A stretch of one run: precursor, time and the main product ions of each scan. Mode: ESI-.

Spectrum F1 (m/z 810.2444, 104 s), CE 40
> 57.0064 = 23
> 87.8994 = 25
> 206.2561 = 23
> 232.0876 = 25
> 275.0909 = 27
> 300.9954 = 100
> 327.9851 = 28
> 612.6378 = 26

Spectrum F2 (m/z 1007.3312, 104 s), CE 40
> 214.1126 = 100
> 300.9857 = 29
> 372.0421 = 7
> 503.1629 = 15

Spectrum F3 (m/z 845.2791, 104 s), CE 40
> 159.1115 = 14
> 215.8602 = 32
> 215.8863 = 100
> 300.9752 = 28
> 301.0080 = 16

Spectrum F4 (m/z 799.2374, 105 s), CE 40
> 115.0042 = 6
> 133.0142 = 12
> 151.9069 = 5
> 160.0735 = 5
> 213.7923 = 3
> 213.8146 = 100
> 300.9771 = 20
> 301.0175 = 10
> 325.2799 = 6
> 358.2649 = 5

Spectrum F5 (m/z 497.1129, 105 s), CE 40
> 72.9923 = 11
> 112.9855 = 7
> 115.0021 = 5
> 118.9391 = 4
> 119.0534 = 4
> 133.0149 = 16
> 136.9846 = 69
> 154.9953 = 100
> 186.9251 = 5
> 216.1761 = 40
> 260.9902 = 4
> 300.2494 = 5
> 300.9744 = 5
> 301.0060 = 6
> 382.7383 = 5
> 497.1108 = 29

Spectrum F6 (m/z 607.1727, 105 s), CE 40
> 59.0130 = 46
> 78.9586 = 45
> 102.9561 = 52
> 103.0030 = 69
> 132.8211 = 34
> 159.1039 = 30
> 190.9100 = 31
> 300.9700 = 100
> 301.0137 = 92
> 302.2271 = 33
> 461.1087 = 35
> 495.0267 = 37

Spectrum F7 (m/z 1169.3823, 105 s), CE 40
> 300.9917 = 100
> 323.2799 = 17
> 530.8515 = 18
> 584.5807 = 19

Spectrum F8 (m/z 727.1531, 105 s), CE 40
> 56.9894 = 18
> 57.9243 = 21
> 127.0184 = 22
> 300.9714 = 100
> 301.0152 = 68
> 333.6817 = 21
> 589.3599 = 23
> 710.0511 = 37
> 710.1718 = 35

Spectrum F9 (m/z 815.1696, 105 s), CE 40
> 61.0310 = 11
> 133.0143 = 15
> 165.8184 = 11
> 300.9968 = 100
> 367.6674 = 13
> 410.3829 = 12
> 702.9175 = 15
> 710.3242 = 25

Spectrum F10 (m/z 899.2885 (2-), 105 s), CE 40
> 145.0227 = 23
> 155.0413 = 24
> 198.6938 = 25
> 218.1898 = 24
> 282.9449 = 24
> 300.9701 = 100
> 301.0139 = 82
> 331.1219 = 24
> 369.7572 = 25
> 641.6920 = 28
> 710.2021 = 65
> 1370.1147 = 27

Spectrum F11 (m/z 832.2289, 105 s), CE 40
> 62.0297 = 14
> 75.0055 = 13
> 218.0617 = 100
> 300.9850 = 33
> 328.9522 = 19
> 357.1075 = 16

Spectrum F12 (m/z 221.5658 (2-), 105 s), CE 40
> 55.0182 = 18
> 59.0131 = 61
> 62.4035 = 24
> 71.0133 = 47
> 83.0133 = 33
> 85.0292 = 47
> 89.0238 = 24
> 92.9954 = 52
> 101.0243 = 57
> 113.0015 = 32
> 113.0239 = 30
> 122.8944 = 26
> 129.0194 = 20
> 159.0308 = 23
> 176.9986 = 22
> 178.9043 = 19
> 178.9498 = 24
> 192.9302 = 23
> 206.0223 = 30
> 215.4348 = 61
> 215.4608 = 100
> 300.9807 = 42

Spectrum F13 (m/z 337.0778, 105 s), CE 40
> 53.0103 = 7
> 96.9595 = 9
> 99.0876 = 7
> 113.9952 = 11
> 174.0178 = 15
> 277.0599 = 18
> 300.9989 = 87
> 337.0779 = 100

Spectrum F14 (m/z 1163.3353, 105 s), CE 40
> 159.0738 = 18
> 211.8742 = 22
> 247.1359 = 19
> 300.9783 = 100
> 760.2460 = 19

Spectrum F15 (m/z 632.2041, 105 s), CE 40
> 96.0328 = 14
> 128.0356 = 41
> 172.9476 = 13
> 214.9914 = 57
> 215.0175 = 100
> 300.9969 = 44
> 332.3507 = 13
> 370.1607 = 12

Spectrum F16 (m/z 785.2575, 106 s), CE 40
> 226.1986 = 17
> 301.0013 = 100
> 331.0201 = 19
> 709.7897 = 38

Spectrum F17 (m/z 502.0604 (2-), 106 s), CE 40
> 71.0132 = 9
> 72.5661 = 10
> 78.9539 = 9
> 78.9584 = 39
> 96.9686 = 14
> 115.0037 = 29
> 133.0133 = 95
> 215.8773 = 100
> 300.9814 = 24
> 346.0615 = 39
> 398.3019 = 9
> 558.4695 = 12

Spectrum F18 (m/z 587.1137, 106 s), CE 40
> 83.8684 = 18
> 83.8758 = 20
> 118.9660 = 31
> 121.0323 = 27
> 178.8281 = 21
> 216.8143 = 89
> 216.8409 = 100
> 226.9913 = 24
> 257.0013 = 26
> 259.0158 = 52
> 277.0262 = 31
> 301.0050 = 27
> 305.0217 = 53
> 319.0397 = 52
> 421.0726 = 46
> 486.8528 = 24
> 503.1686 = 44
> 527.5616 = 24
> 541.1167 = 55

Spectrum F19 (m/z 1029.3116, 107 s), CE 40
> 135.9450 = 45
> 252.7442 = 45
> 300.9842 = 100
> 525.1542 = 58
> 671.6111 = 51
> 729.2780 = 49

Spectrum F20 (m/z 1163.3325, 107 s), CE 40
> 102.0277 = 13
> 129.8710 = 11
> 263.2220 = 13
> 300.9845 = 100
> 709.7204 = 29
> 909.2538 = 14

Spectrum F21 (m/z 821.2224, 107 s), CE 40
> 133.0149 = 25
> 301.0047 = 100
> 494.2176 = 18
> 709.6489 = 22

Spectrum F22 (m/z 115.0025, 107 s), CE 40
> 62.4638 = 26
> 62.4669 = 10
> 63.7592 = 10
> 70.7913 = 11
> 71.0127 = 100
> 94.4997 = 12
> 102.6511 = 12
> 111.5870 = 12
> 115.0037 = 14

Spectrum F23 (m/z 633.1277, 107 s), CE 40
> 111.8797 = 16
> 128.0361 = 22
> 301.0019 = 100
> 391.1865 = 23
> 611.4985 = 22

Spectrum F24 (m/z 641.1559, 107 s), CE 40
> 63.0737 = 13
> 214.1396 = 11
> 290.7068 = 14
> 300.9629 = 30
> 301.0057 = 100
> 592.7152 = 17
> 610.3203 = 14
> 641.1644 = 50

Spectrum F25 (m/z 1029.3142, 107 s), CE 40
> 150.9702 = 15
> 300.9977 = 100
> 525.1434 = 19
> 698.1475 = 18
> 710.5928 = 41

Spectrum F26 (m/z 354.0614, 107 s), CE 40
> 80.9641 = 37
> 120.9598 = 8
> 128.0350 = 15
> 143.0464 = 19
> 179.0476 = 13
> 300.9875 = 95
> 354.0622 = 100

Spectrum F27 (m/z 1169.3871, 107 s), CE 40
> 111.8277 = 16
> 168.5181 = 17
> 187.5145 = 16
> 273.6600 = 21
> 300.9781 = 100
> 665.2334 = 22
> 709.6932 = 33

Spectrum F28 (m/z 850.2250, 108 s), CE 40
> 106.1365 = 24
> 136.9020 = 28
> 178.8399 = 30
> 190.0812 = 27
> 203.1272 = 28
> 224.8352 = 28
> 288.8926 = 27
> 300.9948 = 100
> 346.0584 = 41
> 402.4376 = 28
> 414.9031 = 26

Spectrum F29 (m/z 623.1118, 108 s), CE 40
> 89.0240 = 11
> 96.9590 = 58
> 214.2421 = 100
> 214.2680 = 69
> 220.9335 = 12
> 300.9770 = 26
> 352.0116 = 12
> 407.2434 = 12

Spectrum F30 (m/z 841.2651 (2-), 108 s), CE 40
> 216.5531 = 15
> 217.8999 = 14
> 300.9858 = 100
> 600.0963 = 15
> 664.5279 = 14
> 678.3928 = 13
> 710.0472 = 21
> 710.1581 = 19
> 816.9744 = 13
> 827.2009 = 13

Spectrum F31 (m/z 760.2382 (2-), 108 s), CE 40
> 217.5995 = 100
> 274.4423 = 18
> 300.9945 = 29
> 304.5188 = 17
> 359.3280 = 19
> 432.0710 = 15
> 573.1600 = 15
> 865.7466 = 17
> 1368.9733 = 16
> 1388.1501 = 18

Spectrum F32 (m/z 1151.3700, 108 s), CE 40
> 158.8867 = 26
> 300.9694 = 100
> 301.0128 = 95
> 710.0157 = 65
> 724.5028 = 29
> 760.1549 = 32

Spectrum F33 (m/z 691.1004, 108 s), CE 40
> 79.1125 = 24
> 133.0145 = 30
> 181.0757 = 25
> 300.9928 = 100
> 310.8297 = 26
> 385.9487 = 31
> 450.7191 = 27
> 653.3779 = 29

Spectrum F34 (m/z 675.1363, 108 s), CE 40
> 86.1123 = 6
> 134.9155 = 6
> 204.9803 = 7
> 214.1997 = 100
> 300.9897 = 27
> 402.7436 = 7

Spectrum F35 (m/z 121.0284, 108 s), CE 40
> 52.5238 = 7
> 56.1811 = 7
> 73.1372 = 7
> 101.5452 = 7
> 115.3863 = 7
> 121.0283 = 100

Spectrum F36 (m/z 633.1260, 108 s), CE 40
> 187.7830 = 29
> 300.9956 = 100
> 476.1033 = 29
> 601.0370 = 29

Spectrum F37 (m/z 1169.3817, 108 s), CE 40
> 159.0579 = 14
> 300.9789 = 100
> 301.0208 = 31
> 460.3155 = 14
> 661.9593 = 17
> 710.3194 = 23
> 710.4540 = 25

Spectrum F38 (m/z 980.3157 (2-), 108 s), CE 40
> 215.0753 = 8
> 215.0965 = 100
> 261.3407 = 11
> 274.7875 = 8
> 297.1037 = 11
> 300.9671 = 8
> 301.0002 = 21

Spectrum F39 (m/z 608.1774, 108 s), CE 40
> 60.2619 = 40
> 134.4490 = 48
> 137.2872 = 41
> 162.4427 = 43
> 221.5874 = 73
> 221.6085 = 87
> 245.4865 = 45
> 300.9887 = 100

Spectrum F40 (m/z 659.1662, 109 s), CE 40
> 115.0036 = 34
> 133.0134 = 94
> 136.9847 = 68
> 154.9971 = 61
> 248.2430 = 16
> 301.0023 = 100
> 330.9690 = 15
> 493.9816 = 16
> 577.6146 = 17

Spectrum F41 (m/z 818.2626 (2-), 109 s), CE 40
> 218.6511 = 100
> 300.9843 = 32
> 748.6309 = 19
> 818.2634 = 50
> 833.2551 = 23

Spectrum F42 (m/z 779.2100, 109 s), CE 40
> 80.0235 = 14
> 300.9707 = 100
> 301.0147 = 78
> 712.1293 = 29

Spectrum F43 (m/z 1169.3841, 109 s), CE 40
> 300.9709 = 100
> 301.0148 = 65
> 301.8925 = 22
> 603.1334 = 24
> 692.5114 = 21
> 709.6009 = 30
> 709.7260 = 40
> 722.9973 = 21

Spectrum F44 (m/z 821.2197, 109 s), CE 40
> 59.9982 = 13
> 107.0464 = 12
> 194.9252 = 14
> 300.9762 = 100
> 301.0170 = 26
> 710.5923 = 23
> 710.7408 = 23

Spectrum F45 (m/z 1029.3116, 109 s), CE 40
> 90.1188 = 14
> 300.9757 = 100
> 301.0164 = 39
> 352.0394 = 20
> 709.6929 = 40

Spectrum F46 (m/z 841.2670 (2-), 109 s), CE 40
> 123.1989 = 11
> 161.1362 = 9
> 190.5914 = 9
> 197.7971 = 9
> 215.8772 = 100
> 300.9838 = 23
> 437.3489 = 10
> 820.9855 = 13
> 1338.7423 = 11

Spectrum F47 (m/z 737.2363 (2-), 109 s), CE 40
> 103.2111 = 16
> 123.6053 = 17
> 128.5566 = 15
> 133.8211 = 14
> 144.6420 = 16
> 159.2054 = 13
> 159.2231 = 16
> 208.0724 = 14
> 300.9958 = 100
> 710.4207 = 32
> 737.2394 = 60
> 945.8157 = 18
> 1054.2935 = 16
> 1255.4308 = 17

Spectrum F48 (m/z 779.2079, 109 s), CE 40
> 82.9659 = 12
> 300.9753 = 100
> 301.0170 = 30
> 551.7214 = 14
> 711.1861 = 22
> 711.3101 = 22
> 737.8655 = 16

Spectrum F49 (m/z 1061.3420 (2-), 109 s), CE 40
> 186.5232 = 17
> 198.5158 = 15
> 216.2644 = 100
> 216.2910 = 53
> 262.3804 = 16
> 300.9800 = 45
> 325.9308 = 16
> 519.4113 = 16
> 993.2837 = 19
> 1012.4827 = 19

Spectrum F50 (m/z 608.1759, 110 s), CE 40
> 60.0489 = 12
> 62.5129 = 26
> 62.8520 = 12
> 137.5445 = 13
> 300.9875 = 100
> 512.9793 = 17

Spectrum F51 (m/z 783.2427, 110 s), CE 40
> 60.1631 = 12
> 62.3854 = 18
> 82.1776 = 12
> 141.6978 = 12
> 146.1050 = 12
> 216.9223 = 100
> 300.9949 = 28

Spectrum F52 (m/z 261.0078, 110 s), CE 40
> 78.9583 = 18
> 96.9685 = 17
> 118.9419 = 10
> 119.0501 = 27
> 126.9485 = 23
> 127.0519 = 16
> 128.0352 = 26
> 132.0668 = 13
> 135.0446 = 16
> 145.0625 = 31
> 163.0406 = 16
> 174.9839 = 26
> 181.0497 = 73
> 199.0087 = 20
> 214.9301 = 14
> 216.8698 = 13
> 216.9068 = 33
> 216.9439 = 10
> 222.9530 = 10
> 225.0530 = 19
> 243.0650 = 19
> 261.0084 = 100

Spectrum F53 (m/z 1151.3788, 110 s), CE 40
> 83.0541 = 37
> 87.9697 = 34
> 114.9154 = 40
> 130.9424 = 37
> 134.1395 = 35
> 184.1682 = 35
> 263.0121 = 44
> 300.9697 = 100
> 301.0108 = 91
> 434.7977 = 42
> 446.4095 = 46
> 522.8865 = 46
> 543.8201 = 41
> 835.5752 = 50
> 1151.3859 = 51

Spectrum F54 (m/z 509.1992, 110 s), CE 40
> 57.5094 = 22
> 57.6889 = 26
> 61.2644 = 27
> 91.4162 = 21
> 220.2386 = 100
> 363.5741 = 26
> 445.1891 = 81

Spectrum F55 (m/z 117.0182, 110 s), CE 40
> 51.3631 = 49
> 62.4223 = 100
> 65.1265 = 60
> 68.8160 = 53
> 84.9213 = 51
> 92.8876 = 59
> 103.3688 = 48

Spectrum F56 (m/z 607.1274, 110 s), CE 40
> 71.9597 = 15
> 74.0266 = 13
> 103.0035 = 40
> 203.9897 = 15
> 207.8271 = 14
> 216.9831 = 100
> 230.9380 = 14
> 300.9919 = 39
> 419.7176 = 15
> 442.3806 = 18

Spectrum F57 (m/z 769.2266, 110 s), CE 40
> 103.9149 = 11
> 217.8763 = 100
> 300.9910 = 28
> 356.9156 = 16

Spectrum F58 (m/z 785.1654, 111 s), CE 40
> 64.9096 = 6
> 96.9596 = 9
> 99.8568 = 7
> 214.0662 = 13
> 214.0905 = 100
> 262.8232 = 6
> 300.9896 = 32
> 479.0993 = 7

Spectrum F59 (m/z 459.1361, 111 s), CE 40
> 55.9494 = 20
> 117.0192 = 98
> 214.0149 = 23
> 214.0522 = 84
> 214.0928 = 100
> 214.1285 = 29
> 256.0892 = 30
> 300.9680 = 21
> 301.0145 = 25
> 380.8837 = 25
> 390.2797 = 23
> 409.2637 = 24

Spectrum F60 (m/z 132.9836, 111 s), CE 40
> 51.3892 = 35
> 62.5662 = 100
> 100.4815 = 39

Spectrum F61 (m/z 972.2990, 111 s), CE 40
> 216.8263 = 100
> 300.9740 = 20
> 301.0060 = 17
> 383.0782 = 14
> 528.0922 = 16

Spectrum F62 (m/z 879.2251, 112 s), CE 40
> 77.0163 = 14
> 112.9833 = 16
> 217.7825 = 100
> 234.9944 = 14
> 300.9626 = 15
> 300.9995 = 31

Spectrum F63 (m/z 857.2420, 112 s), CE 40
> 62.6750 = 19
> 62.6786 = 23
> 64.4672 = 12
> 97.8174 = 11
> 105.4502 = 11
> 300.9746 = 100
> 301.0185 = 43
> 713.8332 = 48

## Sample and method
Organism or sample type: Triticum aestivum
MS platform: Thermo Q Exactive HF-X Orbitrap
Extract: 80% methanol
Strain: Zhoumai 22
Material: grain
Method: negative polarity, C18
Sample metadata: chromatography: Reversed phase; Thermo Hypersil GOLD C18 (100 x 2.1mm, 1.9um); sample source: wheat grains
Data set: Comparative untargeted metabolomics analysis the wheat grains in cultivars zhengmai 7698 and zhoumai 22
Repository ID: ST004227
